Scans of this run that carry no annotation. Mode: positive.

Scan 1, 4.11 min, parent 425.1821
356.104:100 / 353.984:47 / 351.300:46 / 327.259:45 / 202.113:41 / 193.013:43 / 191.028:47 / 169.145:44 / 168.151:59 / 168.134:67 / 156.996:42 / 138.100:42 / 137.096:51 / 91.056:48

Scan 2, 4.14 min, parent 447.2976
445.293:35 / 359.264:17 / 320.842:65 / 319.973:58 / 297.209:100 / 296.338:87 / 276.889:50 / 246.118:60 / 237.076:75 / 230.974:52 / 166.161:55 / 151.974:53 / 120.093:70

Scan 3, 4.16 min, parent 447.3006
389.260:77 / 366.029:68 / 318.841:87 / 316.175:96 / 295.034:66 / 265.176:70 / 252.937:72 / 215.134:70 / 196.078:100 / 160.083:74 / 150.093:68 / 149.022:72 / 136.080:85 / 94.987:94

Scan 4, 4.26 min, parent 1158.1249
946.594:23 / 941.305:26 / 912.277:25 / 855.748:22 / 818.049:25 / 720.139:33 / 701.699:18 / 658.786:22 / 600.208:19 / 511.760:25 / 238.108:28 / 237.115:100 / 235.128:20 / 107.968:20

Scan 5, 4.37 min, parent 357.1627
270.993:24 / 220.882:22 / 215.029:48 / 214.035:40 / 213.031:100 / 208.892:29 / 200.985:23 / 198.013:42 / 154.040:24 / 145.131:49 / 127.122:28 / 127.032:22 / 110.096:24 / 98.098:38

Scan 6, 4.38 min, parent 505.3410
488.906:62 / 454.224:74 / 446.814:68 / 443.824:43 / 392.735:100 / 384.367:83 / 384.211:83 / 367.249:81 / 282.913:62 / 256.160:57 / 214.988:74 / 184.799:57 / 149.971:85 / 107.972:83

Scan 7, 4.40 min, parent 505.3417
505.337:100 / 500.820:8 / 481.886:10 / 456.959:8 / 434.668:8 / 434.108:10 / 431.272:8 / 426.672:7 / 418.848:8 / 357.403:8 / 316.085:8 / 271.048:8 / 259.134:8 / 155.071:10

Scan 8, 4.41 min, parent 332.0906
285.015:47 / 236.062:42 / 235.055:35 / 231.005:38 / 222.978:76 / 222.047:100 / 221.045:51 / 219.075:40 / 214.023:41 / 184.845:48 / 174.906:39 / 169.956:37 / 161.029:42 / 128.102:47

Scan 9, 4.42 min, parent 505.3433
444.445:67 / 414.160:100 / 356.095:88 / 327.032:80 / 318.142:70 / 317.794:91 / 316.085:65 / 251.047:70 / 192.994:83 / 189.038:65 / 150.052:88 / 139.890:64 / 135.908:70 / 83.069:83

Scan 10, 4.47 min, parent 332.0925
271.037:61 / 257.015:27 / 256.006:28 / 238.052:28 / 236.061:46 / 235.053:48 / 234.050:23 / 222.049:84 / 221.042:100 / 209.110:22 / 208.041:39 / 202.076:37 / 150.933:22 / 63.047:24

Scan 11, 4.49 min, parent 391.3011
304.229:49 / 288.228:42 / 279.156:31 / 243.859:29 / 222.057:31 / 150.069:29 / 149.023:94 / 134.060:30 / 133.065:56 / 132.081:77 / 120.086:32 / 105.074:33 / 100.076:100 / 91.054:31

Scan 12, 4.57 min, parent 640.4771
601.349:11 / 487.784:8 / 415.296:10 / 415.284:8 / 414.276:22 / 413.277:81 / 412.788:9 / 354.174:7 / 274.305:7 / 251.182:17 / 250.177:100 / 204.858:8 / 201.124:8 / 158.964:11

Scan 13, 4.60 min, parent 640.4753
536.191:4 / 414.322:6 / 414.280:17 / 413.277:53 / 366.444:5 / 342.212:4 / 302.153:7 / 251.179:7 / 250.178:100 / 233.239:4 / 220.929:7 / 189.079:4 / 157.960:6 / 65.003:5

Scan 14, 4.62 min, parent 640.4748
619.404:6 / 415.264:9 / 414.280:8 / 413.334:8 / 413.276:51 / 395.825:4 / 395.262:6 / 354.868:6 / 251.179:26 / 250.177:100 / 239.109:4 / 231.804:4 / 105.016:5 / 93.965:5

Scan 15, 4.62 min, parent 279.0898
279.089:100 / 273.851:35 / 259.086:53 / 238.058:34 / 223.045:34 / 218.047:44 / 217.863:32 / 212.042:27 / 160.040:35 / 146.032:47 / 145.025:28 / 140.030:30 / 95.027:25 / 87.116:28

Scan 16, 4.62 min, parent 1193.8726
835.256:38 / 830.322:37 / 789.599:42 / 783.855:41 / 721.229:39 / 692.701:41 / 626.901:40 / 415.319:38 / 414.275:69 / 413.270:100 / 276.151:47 / 251.199:37 / 250.181:49 / 233.072:38

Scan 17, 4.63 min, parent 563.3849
561.763:67 / 533.466:82 / 438.490:96 / 413.294:100 / 376.000:82 / 362.936:80 / 351.942:78 / 346.086:73 / 319.097:61 / 261.948:61 / 250.197:76 / 233.942:80 / 214.982:63 / 173.076:71

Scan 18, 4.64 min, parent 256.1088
209.096:50 / 194.073:51 / 177.057:25 / 167.142:11 / 167.084:13 / 166.076:18 / 165.068:21 / 149.053:11 / 133.097:11 / 131.049:17 / 105.034:100 / 103.054:34 / 86.020:11 / 52.901:11

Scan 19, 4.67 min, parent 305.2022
277.162:79 / 259.155:100 / 249.135:17 / 232.134:18 / 231.158:20 / 231.124:60 / 215.131:14 / 213.113:32 / 205.148:25 / 203.131:24 / 190.101:20 / 177.079:20 / 175.061:17 / 173.081:14

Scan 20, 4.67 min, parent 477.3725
374.971:8 / 344.366:8 / 310.054:10 / 293.010:9 / 280.014:9 / 277.098:9 / 257.087:9 / 252.209:9 / 252.064:10 / 251.181:19 / 250.178:100 / 169.067:8 / 135.116:9 / 107.974:10

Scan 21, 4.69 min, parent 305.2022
305.200:31 / 277.164:24 / 259.154:100 / 231.126:87 / 224.959:20 / 215.127:27 / 213.136:22 / 213.109:29 / 205.177:24 / 203.126:24 / 201.112:28 / 201.082:26 / 195.957:23 / 173.084:29

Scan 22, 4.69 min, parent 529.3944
529.399:13 / 343.271:12 / 329.073:12 / 278.088:30 / 277.140:15 / 277.083:100 / 274.067:26 / 267.073:15 / 255.102:29 / 252.978:12 / 250.187:11 / 209.096:30 / 123.117:12 / 113.978:12

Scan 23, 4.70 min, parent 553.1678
317.071:27 / 301.076:24 / 301.019:30 / 300.072:67 / 299.061:100 / 297.048:23 / 273.077:25 / 270.272:28 / 251.186:25 / 182.232:30 / 131.962:27 / 105.037:22 / 97.071:24 / 58.967:31

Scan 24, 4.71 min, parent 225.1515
210.136:63 / 209.116:100 / 195.095:75 / 178.089:66 / 174.993:91 / 171.105:61 / 170.091:70 / 168.070:61 / 166.135:89 / 166.045:63 / 149.100:87 / 139.112:75 / 129.057:63 / 120.079:79

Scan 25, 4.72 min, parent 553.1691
432.472:44 / 422.800:48 / 412.873:47 / 368.173:47 / 307.176:44 / 299.061:94 / 295.985:51 / 281.164:52 / 279.196:43 / 166.947:54 / 135.966:49 / 125.061:100 / 115.005:61 / 105.120:47

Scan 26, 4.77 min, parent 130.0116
61.038:100 / 57.428:57

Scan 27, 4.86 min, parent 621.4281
619.057:95 / 529.246:71 / 506.322:76 / 482.231:87 / 454.788:78 / 434.755:93 / 433.810:85 / 314.821:73 / 284.116:73 / 253.044:82 / 249.234:100 / 236.972:71 / 159.005:78 / 156.077:69

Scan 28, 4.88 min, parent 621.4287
619.587:100 / 573.179:72 / 535.132:84 / 484.756:94 / 458.936:100 / 445.666:82 / 429.307:78 / 406.119:72 / 351.792:86 / 331.220:92 / 312.325:94 / 297.837:90 / 220.923:80 / 217.070:88

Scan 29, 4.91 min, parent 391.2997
312.016:32 / 302.119:30 / 302.087:29 / 300.291:34 / 294.143:30 / 248.023:26 / 234.189:68 / 202.113:25 / 182.103:35 / 149.023:91 / 141.027:30 / 133.069:100 / 132.993:27 / 109.108:28

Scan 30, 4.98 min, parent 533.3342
530.295:57 / 487.304:66 / 458.390:68 / 429.278:68 / 411.055:52 / 404.344:68 / 316.118:75 / 299.933:83 / 281.064:52 / 267.124:100 / 258.913:63 / 206.897:48 / 181.039:85 / 158.964:66

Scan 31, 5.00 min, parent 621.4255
621.418:100 / 619.413:21 / 605.740:13 / 444.789:15 / 425.784:15 / 354.890:17 / 314.312:14 / 288.061:21 / 283.160:15 / 226.954:16 / 215.125:18 / 204.147:17 / 183.101:19 / 101.057:14

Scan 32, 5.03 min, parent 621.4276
621.422:100 / 619.400:46 / 618.290:16 / 576.749:16 / 562.565:15 / 513.590:20 / 437.203:17 / 431.198:16 / 411.084:21 / 348.118:16 / 340.147:15 / 286.253:15 / 273.104:17 / 270.986:17

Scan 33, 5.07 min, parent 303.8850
301.884:44 / 301.810:51 / 258.129:49 / 254.087:46 / 224.963:82 / 223.961:43 / 222.959:47 / 196.968:58 / 193.962:51 / 176.023:46 / 161.985:51 / 154.035:49 / 144.040:55 / 115.045:100

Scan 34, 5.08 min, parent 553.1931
409.004:27 / 343.155:100 / 342.165:29 / 341.158:52 / 333.161:24 / 332.852:27 / 327.107:30 / 321.934:24 / 215.034:32 / 213.030:91 / 212.929:26 / 175.011:25 / 129.139:36 / 112.116:78

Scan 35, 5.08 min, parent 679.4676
594.889:89 / 573.341:81 / 563.103:91 / 552.134:94 / 496.948:87 / 471.958:98 / 468.277:83 / 465.929:100 / 429.814:94 / 381.189:87 / 331.173:77 / 312.153:77 / 218.913:89 / 158.962:83

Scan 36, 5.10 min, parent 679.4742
598.049:62 / 542.111:100 / 469.846:53 / 443.404:53 / 438.331:59 / 424.086:65 / 385.136:60 / 377.051:63 / 361.887:68 / 357.226:57 / 294.805:59 / 222.808:65 / 175.111:74 / 113.066:69

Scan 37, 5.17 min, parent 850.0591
808.023:33 / 808.005:31 / 721.037:17 / 600.098:17 / 453.139:16 / 439.211:15 / 438.193:55 / 437.191:100 / 430.756:17 / 402.250:15 / 391.844:16 / 303.125:30 / 164.911:17 / 68.038:17

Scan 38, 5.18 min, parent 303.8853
303.885:62 / 226.969:43 / 225.045:46 / 224.958:95 / 222.960:67 / 210.965:65 / 198.945:64 / 194.969:77 / 188.137:46 / 179.015:48 / 177.036:55 / 163.145:62 / 144.047:100 / 116.051:59

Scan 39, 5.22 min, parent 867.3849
690.687:3 / 609.906:4 / 586.807:4 / 575.966:4 / 456.169:7 / 455.163:14 / 454.173:33 / 453.166:100 / 453.084:4 / 452.013:3 / 437.186:6 / 412.094:3 / 318.355:3 / 290.149:3

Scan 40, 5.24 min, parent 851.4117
807.999:11 / 563.959:8 / 441.852:6 / 439.204:11 / 438.194:49 / 437.194:100 / 437.133:5 / 386.943:6 / 310.980:6 / 305.908:6 / 280.868:6 / 236.956:7 / 175.963:7 / 107.962:7

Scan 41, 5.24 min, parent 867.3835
783.990:17 / 712.065:20 / 615.493:20 / 584.119:19 / 454.174:71 / 453.218:20 / 453.163:100 / 437.178:18 / 436.355:18 / 298.872:17 / 296.842:19 / 293.208:19 / 286.142:17 / 140.940:16

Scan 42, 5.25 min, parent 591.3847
588.379:71 / 546.356:100 / 545.349:65 / 500.157:62 / 487.328:75 / 475.103:80 / 462.285:62 / 445.163:65 / 442.161:60 / 434.291:65 / 384.855:67 / 371.227:71 / 174.143:67 / 136.966:96

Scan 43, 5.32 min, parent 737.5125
737.503:100 / 735.560:12 / 724.627:12 / 684.310:15 / 622.415:17 / 603.411:11 / 598.756:11 / 563.382:12 / 500.851:15 / 433.184:16 / 372.804:16 / 332.878:13 / 110.937:14 / 102.062:15

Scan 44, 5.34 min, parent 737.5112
737.503:100 / 635.698:7 / 621.432:7 / 607.000:8 / 533.333:8 / 462.841:9 / 435.229:7 / 389.264:9 / 389.236:9 / 325.210:8 / 300.047:8 / 266.984:8 / 144.921:8 / 140.072:9

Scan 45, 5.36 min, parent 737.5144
688.340:70 / 562.079:77 / 559.816:70 / 555.778:100 / 547.099:83 / 508.730:83 / 504.935:77 / 453.931:73 / 368.138:70 / 322.345:70 / 307.162:87 / 302.146:85 / 264.114:70 / 185.013:68

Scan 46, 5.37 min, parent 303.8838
301.871:48 / 244.905:45 / 239.940:45 / 225.957:45 / 222.963:84 / 209.957:47 / 196.966:100 / 194.967:55 / 193.959:47 / 176.037:45 / 144.045:97 / 120.038:52 / 117.063:65 / 116.049:70

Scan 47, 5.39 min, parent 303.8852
301.880:80 / 224.964:94 / 222.964:64 / 212.226:43 / 196.968:100 / 195.954:70 / 194.970:66 / 176.043:52 / 148.084:54 / 144.042:77 / 143.041:44 / 117.056:61 / 115.041:55 / 91.056:69

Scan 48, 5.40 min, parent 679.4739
609.724:69 / 553.243:69 / 538.295:75 / 486.230:88 / 437.178:96 / 432.232:81 / 425.871:75 / 394.065:94 / 288.947:98 / 269.174:94 / 259.205:88 / 242.069:83 / 239.195:90 / 165.090:100

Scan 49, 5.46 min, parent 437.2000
379.206:79 / 336.227:70 / 303.114:79 / 302.284:81 / 267.065:67 / 258.100:84 / 248.882:97 / 246.918:70 / 233.118:95 / 232.935:67 / 202.858:77 / 134.067:77 / 133.070:100 / 100.987:97

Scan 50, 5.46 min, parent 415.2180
415.214:8 / 321.341:10 / 281.178:9 / 212.918:8 / 155.089:8 / 151.070:8 / 134.070:13 / 133.065:100 / 120.088:7 / 119.087:18 / 113.060:8 / 106.073:7 / 105.070:13 / 103.049:6

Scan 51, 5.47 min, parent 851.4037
808.009:15 / 688.329:7 / 676.962:7 / 675.989:8 / 560.687:8 / 441.834:7 / 439.195:15 / 438.200:27 / 437.192:100 / 319.955:7 / 243.046:7 / 232.741:10 / 135.099:7 / 107.968:8

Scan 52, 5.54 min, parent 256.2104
238.162:17 / 221.050:19 / 198.118:18 / 185.149:21 / 184.110:34 / 172.122:17 / 171.104:100 / 170.101:17 / 156.081:35 / 155.079:20 / 139.145:21 / 131.013:22 / 101.947:24 / 84.942:18

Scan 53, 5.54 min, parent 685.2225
575.909:22 / 524.354:17 / 515.477:17 / 474.713:17 / 447.206:20 / 439.207:21 / 408.997:18 / 383.829:17 / 372.117:22 / 357.095:29 / 356.092:19 / 354.099:100 / 337.103:16 / 209.966:21

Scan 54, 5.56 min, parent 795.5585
719.135:71 / 650.556:73 / 600.871:71 / 561.720:83 / 492.685:88 / 488.000:90 / 412.178:77 / 404.280:81 / 394.453:79 / 383.879:75 / 340.991:79 / 326.845:75 / 133.982:100 / 132.986:88

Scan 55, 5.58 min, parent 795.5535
795.542:100 / 781.844:10 / 756.635:7 / 665.376:7 / 517.014:9 / 507.236:8 / 447.113:7 / 447.020:9 / 416.858:13 / 411.443:8 / 394.879:8 / 374.932:10 / 366.280:8 / 191.055:8

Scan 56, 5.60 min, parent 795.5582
694.879:85 / 645.055:93 / 617.889:82 / 576.658:84 / 571.679:76 / 529.782:82 / 470.123:96 / 428.256:80 / 426.861:91 / 337.202:78 / 313.210:93 / 311.110:76 / 245.045:80 / 52.043:100

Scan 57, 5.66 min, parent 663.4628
495.267:65 / 442.408:48 / 440.210:61 / 439.210:97 / 384.136:80 / 383.148:82 / 383.142:70 / 358.055:46 / 353.898:45 / 349.825:53 / 327.089:100 / 311.837:45 / 163.112:46 / 105.047:47

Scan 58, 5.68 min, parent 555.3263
431.107:22 / 360.019:31 / 355.187:21 / 351.158:20 / 298.109:20 / 290.154:81 / 289.153:100 / 281.889:23 / 256.928:20 / 243.133:24 / 240.953:22 / 238.940:20 / 140.069:21 / 123.113:21

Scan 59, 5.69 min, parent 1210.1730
922.023:14 / 825.078:17 / 519.194:17 / 290.156:30 / 289.155:100 / 288.930:14 / 287.190:14 / 266.143:19 / 233.096:39 / 212.126:15 / 191.171:22 / 149.903:14 / 142.953:16 / 133.978:15

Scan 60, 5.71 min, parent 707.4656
707.463:100 / 705.362:36 / 662.463:50 / 661.460:55 / 588.872:32 / 500.785:29 / 435.175:29 / 423.181:29 / 372.095:49 / 321.213:29 / 293.880:30 / 273.946:36 / 250.181:41 / 236.923:29

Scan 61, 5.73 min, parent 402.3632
400.297:11 / 341.201:16 / 320.867:14 / 284.260:31 / 283.263:100 / 257.017:13 / 254.919:13 / 254.147:17 / 237.938:18 / 237.079:14 / 192.041:13 / 187.122:14 / 145.107:12 / 134.063:16

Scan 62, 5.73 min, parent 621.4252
621.416:100 / 619.469:48 / 497.920:54 / 466.896:42 / 432.948:47 / 432.422:46 / 409.157:51 / 392.305:45 / 347.164:49 / 335.917:42 / 331.064:54 / 330.200:43 / 227.899:47 / 176.074:49

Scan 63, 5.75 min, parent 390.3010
359.226:30 / 358.148:36 / 307.242:37 / 307.054:66 / 299.822:37 / 299.130:42 / 298.146:37 / 266.896:41 / 252.019:51 / 149.024:100 / 140.975:54 / 136.996:54 / 100.075:51 / 66.931:41

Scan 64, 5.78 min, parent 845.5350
845.525:100 / 829.025:27 / 686.434:32 / 679.215:36 / 614.987:36 / 609.447:26 / 544.866:29 / 537.417:31 / 518.458:30 / 478.949:28 / 444.960:29 / 407.190:34 / 248.879:29 / 132.986:31

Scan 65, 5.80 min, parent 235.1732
179.107:100 / 179.060:34 / 165.072:32 / 163.076:34 / 157.025:24 / 137.061:27 / 135.081:34 / 123.044:25 / 116.974:25 / 108.092:31 / 108.015:24 / 107.052:23 / 105.073:27 / 95.050:28

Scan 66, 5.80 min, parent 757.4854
672.985:86 / 628.506:75 / 602.437:100 / 582.671:83 / 474.794:81 / 467.197:95 / 438.314:88 / 388.043:75 / 371.260:81 / 361.012:75 / 350.166:80 / 313.265:83 / 142.820:75 / 141.053:76

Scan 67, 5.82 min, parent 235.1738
192.154:12 / 180.110:14 / 179.108:100 / 163.075:26 / 149.097:19 / 145.062:13 / 135.077:12 / 131.084:18 / 123.042:27 / 122.079:12 / 115.054:28 / 109.927:12 / 108.055:12 / 95.051:12

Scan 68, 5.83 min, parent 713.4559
608.589:64 / 566.674:88 / 549.210:68 / 507.496:83 / 467.898:62 / 465.163:99 / 428.289:58 / 375.205:62 / 362.148:58 / 341.252:62 / 336.369:100 / 317.922:59 / 296.955:61 / 127.050:56

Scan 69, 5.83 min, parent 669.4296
665.889:46 / 623.447:52 / 472.828:53 / 425.267:50 / 419.238:50 / 419.206:48 / 389.044:53 / 284.847:52 / 247.087:52 / 227.125:55 / 188.090:52 / 171.063:100 / 155.068:53 / 119.057:48

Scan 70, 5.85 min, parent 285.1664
174.035:9 / 173.037:100 / 161.130:8 / 148.121:16 / 147.116:28 / 135.042:8 / 117.071:14 / 105.076:17 / 96.055:10 / 95.052:16 / 91.064:9 / 89.044:8 / 72.944:9 / 71.941:8

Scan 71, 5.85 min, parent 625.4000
625.391:100 / 552.728:9 / 486.954:9 / 417.842:9 / 356.219:9 / 354.040:12 / 339.182:9 / 338.102:10 / 313.914:10 / 307.146:8 / 295.195:9 / 260.122:10 / 198.017:9 / 115.035:10

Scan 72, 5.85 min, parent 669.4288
608.511:71 / 427.198:60 / 425.214:74 / 395.988:81 / 387.229:60 / 383.260:60 / 382.294:74 / 380.203:59 / 347.012:71 / 307.151:100 / 302.139:63 / 269.142:60 / 260.906:67 / 226.981:54

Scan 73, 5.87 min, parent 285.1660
212.141:15 / 198.130:15 / 181.891:11 / 174.038:16 / 173.036:100 / 147.116:49 / 141.013:20 / 132.094:11 / 118.075:11 / 118.006:11 / 117.069:16 / 105.073:11 / 97.007:35 / 95.047:18

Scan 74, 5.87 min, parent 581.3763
573.718:81 / 458.237:71 / 453.948:90 / 431.012:74 / 407.793:71 / 375.210:98 / 227.113:79 / 199.108:71 / 184.101:76 / 183.096:78 / 142.060:100 / 139.074:85 / 135.079:83 / 124.117:83

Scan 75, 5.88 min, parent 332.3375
324.783:29 / 243.077:29 / 240.267:52 / 224.872:20 / 221.044:20 / 220.055:20 / 219.041:100 / 187.033:32 / 154.960:23 / 149.100:28 / 149.017:23 / 123.042:26 / 122.072:21 / 121.065:23

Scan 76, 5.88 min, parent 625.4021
622.866:86 / 594.764:90 / 548.078:100 / 447.121:73 / 418.892:90 / 412.881:76 / 377.952:82 / 359.030:98 / 347.142:76 / 343.171:90 / 320.842:100 / 304.326:98 / 304.177:82 / 161.059:82

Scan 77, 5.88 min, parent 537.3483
512.251:84 / 426.269:79 / 426.212:95 / 382.792:86 / 331.173:86 / 326.884:100 / 294.921:84 / 250.187:96 / 227.128:91 / 212.932:80 / 200.103:91 / 156.067:93 / 155.059:80 / 141.053:82

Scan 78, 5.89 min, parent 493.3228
405.149:92 / 387.115:49 / 366.825:48 / 350.886:55 / 335.151:44 / 313.050:100 / 293.136:43 / 265.150:48 / 260.118:45 / 243.119:53 / 227.047:49 / 172.069:43 / 163.030:48 / 157.088:43

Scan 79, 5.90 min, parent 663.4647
551.323:68 / 497.268:40 / 496.270:100 / 495.266:90 / 480.244:42 / 479.281:37 / 440.206:40 / 439.203:98 / 421.201:35 / 383.130:62 / 327.077:56 / 308.944:34 / 295.198:40 / 133.103:36

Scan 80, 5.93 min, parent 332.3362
314.212:81 / 283.231:43 / 278.846:49 / 271.186:47 / 241.269:51 / 240.272:100 / 202.102:39 / 186.119:58 / 182.112:57 / 162.086:39 / 159.017:54 / 144.066:59 / 128.007:42 / 95.084:59

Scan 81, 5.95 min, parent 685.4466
671.284:69 / 608.374:73 / 503.300:73 / 424.299:68 / 422.367:78 / 422.244:73 / 421.236:69 / 384.305:68 / 365.135:69 / 323.797:78 / 321.145:86 / 286.863:68 / 283.941:68 / 238.921:100

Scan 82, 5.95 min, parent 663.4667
661.437:55 / 660.887:40 / 607.404:39 / 551.330:65 / 496.273:63 / 495.658:43 / 495.260:62 / 487.332:42 / 439.199:60 / 383.146:52 / 381.190:42 / 328.077:52 / 327.076:100 / 307.114:44

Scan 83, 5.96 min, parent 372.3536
370.366:14 / 352.895:15 / 299.110:14 / 248.886:11 / 202.204:12 / 202.179:18 / 195.107:11 / 161.985:14 / 142.160:100 / 141.063:11 / 130.970:13 / 116.861:12 / 100.113:38 / 89.086:13

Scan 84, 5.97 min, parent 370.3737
370.368:21 / 325.353:5 / 203.183:6 / 202.182:33 / 159.027:5 / 147.049:5 / 143.162:16 / 142.159:100 / 128.057:5 / 120.864:5 / 100.112:80 / 99.092:5 / 77.939:6 / 69.053:5

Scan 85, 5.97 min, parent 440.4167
407.416:6 / 342.325:10 / 341.327:20 / 340.321:68 / 314.839:6 / 300.292:19 / 285.267:5 / 284.265:12 / 283.264:100 / 184.159:5 / 183.088:5 / 128.111:7 / 103.094:5 / 102.090:9

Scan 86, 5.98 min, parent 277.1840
237.171:55 / 235.173:62 / 221.124:39 / 216.087:41 / 214.997:43 / 189.134:41 / 181.929:39 / 179.109:59 / 159.082:43 / 152.119:41 / 148.898:41 / 133.097:38 / 131.088:100 / 115.058:36

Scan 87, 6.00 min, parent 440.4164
343.030:9 / 341.326:22 / 340.323:55 / 300.287:15 / 297.326:9 / 284.267:45 / 283.261:100 / 236.919:9 / 212.120:9 / 147.049:10 / 123.116:22 / 103.094:9 / 102.092:40 / 91.059:9

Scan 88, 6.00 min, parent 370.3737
299.054:11 / 255.883:9 / 203.181:8 / 202.180:29 / 190.030:8 / 160.091:8 / 143.161:28 / 142.160:100 / 113.980:9 / 110.876:8 / 100.113:28 / 76.001:8 / 73.970:8 / 44.973:8

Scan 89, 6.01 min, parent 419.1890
404.320:62 / 397.046:67 / 389.413:67 / 340.367:68 / 316.908:79 / 297.178:81 / 278.853:56 / 256.906:68 / 226.019:73 / 171.099:49 / 170.197:100 / 149.971:60 / 143.070:51 / 131.088:67

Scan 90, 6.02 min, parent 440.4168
353.167:20 / 341.331:21 / 340.321:70 / 319.940:25 / 319.183:21 / 301.299:20 / 300.291:20 / 287.997:21 / 285.259:22 / 284.268:24 / 283.265:100 / 269.831:21 / 254.268:22 / 218.883:21

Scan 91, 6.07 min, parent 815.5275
733.288:84 / 723.067:98 / 701.940:80 / 669.818:86 / 651.652:78 / 597.372:84 / 565.769:94 / 463.247:82 / 447.411:94 / 368.344:100 / 360.245:82 / 350.181:82 / 343.155:76 / 282.946:98

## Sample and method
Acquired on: maXis
Sample: dose: 10 µM; run type: standard; extract: methanol
Data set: NIH Pharmacologically Active Library
